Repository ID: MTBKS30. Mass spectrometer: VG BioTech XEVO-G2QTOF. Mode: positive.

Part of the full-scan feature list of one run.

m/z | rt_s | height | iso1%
59.060 | 679 | 1.1e2 | -
254.155 | 680 | 2.6e2 | -
112.087 | 680 | 2.2e2 | -
149.026 | 680 | 1.6e2 | -
353.209 | 680 | 1.2e2 | -
565.154 | 681 | 2.0e2 | -
198.146 | 681 | 1.2e2 | -
396.225 | 681 | 1.1e2 | -
254.152 | 681 | 2.8e2 | -
142.099 | 681 | 2.3e2 | -
100.076 | 681 | 2.2e2 | -
233.079 | 681 | 1.7e2 | -
532.336 | 681 | 1.4e2 | -
429.248 | 681 | 1.3e2 | -
191.961 | 681 | 1.3e2 | -
235.131 | 681 | 1.2e2 | -
187.127 | 681 | 1.2e2 | -
236.147 | 682 | 2.5e2 | -
130.160 | 683 | 3.0e2 | -
378.214 | 683 | 1.5e2 | -
251.188 | 683 | 1.4e2 | -
645.262 | 685 | 2.2e2 | -
151.099 | 685 | 1.2e2 | -
391.292 | 686 | 1.3e2 | -
129.063 | 686 | 1.1e2 | -
631.104 | 686 | 1.8e2 | -
154.991 | 686 | 1.8e2 | -
187.122 | 686 | 1.2e2 | -
610.179 | 686 | 1.1e2 | -
289.142 | 687 | 2.3e2 | -
242.285 | 687 | 1.2e2 | -
143.126 | 688 | 2.8e2 | -
140.994 | 688 | 1.9e2 | -
347.182 | 688 | 1.3e2 | -
422.305 | 688 | 1.2e2 | -
186.978 | 690 | 1.8e2 | -
985.628 | 690 | 1.4e2 | 93
920.687 | 690 | 1.1e2 | -
491.213 | 690 | 2.7e2 | -
367.188 | 690 | 2.0e2 | -
170.986 | 690 | 1.9e2 | -
289.149 | 690 | 1.5e2 | -
191.962 | 690 | 1.4e2 | -
512.806 | 690 | 1.4e2 | -
235.180 | 690 | 1.3e2 | -
200.126 | 690 | 1.3e2 | -
200.167 | 690 | 1.1e2 | -
523.860 | 690 | 1.1e2 | -
374.107 | 690 | 1.1e2 | -
490.295 | 691 | 2.4e2 | -
136.022 | 691 | 1.9e2 | -
942.610 | 691 | 1.8e2 | -
88.508 | 691 | 1.7e2 | -
289.137 | 693 | 2.5e2 | -
534.819 | 693 | 1.8e2 | -
479.828 | 693 | 1.7e2 | -
409.274 | 693 | 1.5e2 | -
942.633 | 693 | 1.5e2 | -
897.609 | 694 | 3.2e2 | -
613.524 | 694 | 1.3e2 | -
723.491 | 694 | 1.1e2 | -
591.407 | 695 | 2.2e2 | -
171.145 | 695 | 1.9e2 | -
788.611 | 695 | 1.8e2 | -
236.143 | 695 | 1.7e2 | -
832.633 | 695 | 1.7e2 | -
337.212 | 695 | 1.2e2 | -
132.136 | 695 | 1.1e2 | -
379.154 | 695 | 1.1e2 | -
189.963 | 695 | 1.1e2 | -
854.565 | 695 | 3.3e2 | -
656.524 | 695 | 3.1e2 | -
700.559 | 695 | 2.0e2 | 70
468.277 | 695 | 1.2e2 | -
391.280 | 696 | 3.3e2 | -
287.888 | 696 | 2.9e2 | -
568.478 | 696 | 2.8e2 | 39
138.992 | 696 | 2.7e2 | -
458.331 | 696 | 2.1e2 | -
187.125 | 696 | 2.0e2 | -
490.795 | 696 | 1.4e2 | -
139.985 | 696 | 1.3e2 | -
90.005 | 697 | 1.1e2 | -
678.473 | 697 | 2.5e2 | -
524.457 | 697 | 2.5e2 | -
335.195 | 697 | 2.5e2 | -
254.153 | 697 | 2.4e2 | -
124.083 | 697 | 2.3e2 | -
767.492 | 697 | 1.1e2 | -
413.311 | 698 | 2.4e2 | -
100.076 | 698 | 2.0e2 | -
855.554 | 698 | 1.6e2 | -
154.992 | 698 | 1.4e2 | -
347.191 | 698 | 1.3e2 | -
613.508 | 698 | 1.3e2 | -
810.561 | 698 | 2.7e2 | -
236.964 | 698 | 2.3e2 | -
700.568 | 698 | 1.6e2 | -
525.215 | 698 | 1.4e2 | -
179.066 | 698 | 1.1e2 | -
